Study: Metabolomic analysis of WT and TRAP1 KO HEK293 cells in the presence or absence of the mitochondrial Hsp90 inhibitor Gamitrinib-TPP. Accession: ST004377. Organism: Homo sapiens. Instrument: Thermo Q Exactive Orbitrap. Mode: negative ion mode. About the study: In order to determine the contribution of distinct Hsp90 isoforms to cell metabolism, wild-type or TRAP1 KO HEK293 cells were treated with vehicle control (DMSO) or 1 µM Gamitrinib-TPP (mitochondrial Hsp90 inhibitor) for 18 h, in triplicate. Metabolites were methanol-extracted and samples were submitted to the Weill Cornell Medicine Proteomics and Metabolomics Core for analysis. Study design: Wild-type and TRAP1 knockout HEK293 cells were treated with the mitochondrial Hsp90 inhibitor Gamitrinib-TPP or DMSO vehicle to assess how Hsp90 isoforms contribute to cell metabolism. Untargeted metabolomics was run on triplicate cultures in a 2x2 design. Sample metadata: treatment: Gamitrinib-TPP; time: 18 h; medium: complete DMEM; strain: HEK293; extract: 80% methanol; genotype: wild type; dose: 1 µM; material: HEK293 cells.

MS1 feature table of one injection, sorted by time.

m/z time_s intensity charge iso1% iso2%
155.010 264 3.1e4 - - -
150.056 265 1.8e5 - - -
375.031 265 1.5e5 1 22 -
250.070 265 4.7e4 - - -
149.061 265 3.4e4 - - -
436.056 265 3.3e4 - - -
438.027 265 3.3e4 - - -
104.021 267 7.7e4 - - -
138.056 267 4.6e4 - - -
356.048 267 4.4e4 - - -
353.072 268 3.4e4 - - -
371.060 271 1.5e5 1 24 -
166.051 272 1.2e5 - - -
91.030 273 6.9e4 - - -
141.012 273 4.9e4 - - -
197.043 275 1.0e5 - - -
155.010 275 2.9e4 - - -
142.975 278 3.9e4 - - -
172.999 278 2.6e4 - - -
172.098 283 3.4e4 - - -
130.041 283 2.7e4 - - -
141.023 284 4.8e4 - - -
232.925 288 1.2e5 - - -
91.030 292 7.8e4 - - -
141.012 292 5.4e4 - - -
160.044 293 3.4e4 - - -
149.061 293 2.7e4 - - -
135.045 296 1.0e5 - - -
170.833 299 3.9e4 - - -
141.011 300 4.8e4 - - -
192.067 301 1.5e5 1 12 -
158.082 303 1.1e5 - - -
128.018 307 1.3e5 - - -
220.065 307 2.7e4 - - -
155.010 307 2.6e4 - - -
141.011 311 5.6e4 - - -
241.120 312 4.5e4 - - -
251.995 312 4.0e4 - - -
126.002 313 1.8e5 - - -
169.992 316 2.7e5 1 6 -
91.030 319 7.5e4 - - -
188.093 323 5.7e4 - - -
155.010 323 2.5e4 - - -
275.032 324 5.1e4 - - -
272.058 325 7.9e4 - - -
248.013 325 2.9e4 - - -
91.030 327 6.5e4 - - -
249.063 328 3.4e4 - - -
260.054 329 2.6e4 - - -
153.982 335 3.1e4 - - -
290.161 336 2.6e4 - - -
188.036 339 3.2e4 - - -
155.009 343 2.6e4 - - -
209.005 347 4.4e4 - - -
155.009 348 2.6e4 - - -
141.012 349 5.5e4 - - -
257.078 351 4.2e4 - - -
203.002 352 5.0e4 - - -
146.028 355 7.3e4 - - -
176.039 356 4.4e4 - - -
91.030 357 6.4e4 - - -
141.012 359 6.6e4 - - -
147.066 361 6.6e4 - - -
336.964 364 3.9e4 - - -
141.013 365 5.8e4 - - -
133.992 367 5.3e4 - - -
265.095 368 4.0e4 - - -
243.062 376 6.7e4 - - -
269.013 377 2.8e4 - - -
151.061 379 5.6e4 - - -
177.023 379 2.7e4 - - -
195.088 381 5.4e4 - - -
245.078 382 2.0e5 1 13 -
155.033 382 3.4e4 - - -
276.146 382 2.8e4 - - -
242.013 384 3.4e4 - - -
119.039 384 2.6e4 - - -
305.099 385 8.0e4 - - -
141.023 385 6.5e4 - - -
142.996 385 5.7e4 - - -
281.055 385 5.2e4 - - -
144.103 385 3.8e4 - - -
158.119 385 2.7e4 - - -
141.013 388 7.4e4 - - -
248.974 388 3.5e4 - - -
91.030 389 7.0e4 - - -
344.959 392 4.0e4 - - -
345.016 394 7.4e4 - - -
204.067 396 5.3e4 - - -
286.974 397 7.3e4 - - -
328.985 398 9.1e4 - - -
336.899 398 3.7e4 - - -
360.990 398 2.6e4 - - -
141.023 400 6.7e4 - - -
410.988 400 4.4e4 - - -
463.012 400 4.2e4 - - -
400.999 400 3.6e4 - - -
427.019 400 3.4e4 - - -
278.987 400 3.3e4 - - -
469.030 400 2.9e4 - - -
285.026 400 2.7e4 - - -
224.024 401 3.0e4 - - -
302.948 404 3.3e4 - - -
244.026 404 2.9e4 - - -
254.949 404 2.7e4 - - -
162.023 405 3.2e5 - - -
447.035 405 5.4e4 1 27 -
246.981 406 2.0e5 - - -
179.035 406 9.6e4 - - -
141.011 406 6.8e4 - - -
274.037 406 3.9e4 - - -
322.115 406 3.8e4 - - -
338.999 406 2.7e4 - - -
143.992 408 2.1e5 - - -
368.977 408 3.8e4 - - -
320.998 408 2.9e4 - - -
365.032 409 9.5e4 - - -
381.010 412 7.0e4 - - -
284.030 413 2.8e4 - - -
552.093 417 2.6e4 - - -
110.976 418 6.8e4 - - -
486.067 418 3.8e4 - - -
224.028 419 6.6e4 - - -
492.085 419 5.0e4 - - -
187.109 419 3.1e4 - - -
473.128 421 2.8e4 - - -
410.081 422 1.1e5 1 24 -
433.136 422 9.6e4 - - -
322.061 422 9.1e4 - - -
232.059 422 8.7e4 - - -
388.087 422 8.2e4 1 23 -
248.054 422 8.1e4 - - -
368.071 422 6.9e4 - - -
404.064 422 6.8e4 - - -
515.139 422 5.6e4 - - -
368.013 422 2.9e4 - - -
314.062 422 2.8e4 - - -
434.042 422 2.7e4 - - -
307.086 422 2.6e4 - - -
249.049 423 2.4e5 1 12 -
204.064 423 2.2e5 1 9 -
222.030 423 1.9e5 1 11 -
262.049 423 1.1e5 - - -
352.039 423 6.7e4 - - -
470.090 423 5.6e4 - - -
142.026 423 4.6e4 - - -
493.144 423 4.3e4 - - -
509.122 423 3.1e4 - - -
157.994 423 3.0e4 - - -
411.142 423 2.9e4 - - -
260.060 424 2.3e5 1 8 -
165.069 424 1.4e5 - - -
344.052 424 6.0e4 - - -
450.074 424 3.7e4 - - -
192.067 424 2.9e4 - - -
384.044 424 2.7e4 - - -
597.144 424 2.5e4 - - -
286.068 426 1.3e5 - - -
306.084 426 1.2e5 - - -
164.126 426 5.4e4 - - -
575.150 426 3.7e4 - - -
338.037 426 3.4e4 - - -
119.031 426 2.9e4 - - -
319.074 427 7.8e4 - - -
134.008 427 5.2e4 - - -
164.018 427 4.6e4 - - -
187.061 427 2.9e4 - - -
176.039 428 3.8e4 - - -
147.042 428 3.0e4 - - -
164.081 429 1.2e5 - - -
216.990 429 3.3e4 - - -
214.016 431 1.4e5 - - -
189.034 431 2.8e4 - - -
317.148 432 2.0e5 1 18 -
141.023 432 6.0e4 - - -
98.967 432 3.0e4 - - -
130.082 433 2.9e5 - - -
130.081 433 1.2e5 - - -
285.089 433 7.1e4 - - -
160.061 433 4.7e4 - - -
399.152 433 3.8e4 - - -
400.057 433 2.9e4 - - -
130.128 434 1.2e5 - - -
130.078 434 4.4e4 - - -
343.173 434 3.2e4 - - -
166.026 434 2.9e4 - - -
131.085 435 2.0e5 - - -
170.080 435 1.8e5 - - -
318.055 435 5.6e4 - - -
280.078 435 3.5e4 - - -
215.065 437 2.0e5 - - -
135.045 437 1.3e5 - - -
288.077 437 1.0e5 - - -
133.050 437 8.8e4 - - -
214.070 437 5.9e4 - - -
310.068 437 3.6e4 - - -
155.010 437 3.4e4 - - -
447.170 437 2.7e4 - - -
139.023 437 2.6e4 - - -
226.075 438 3.1e5 - - -
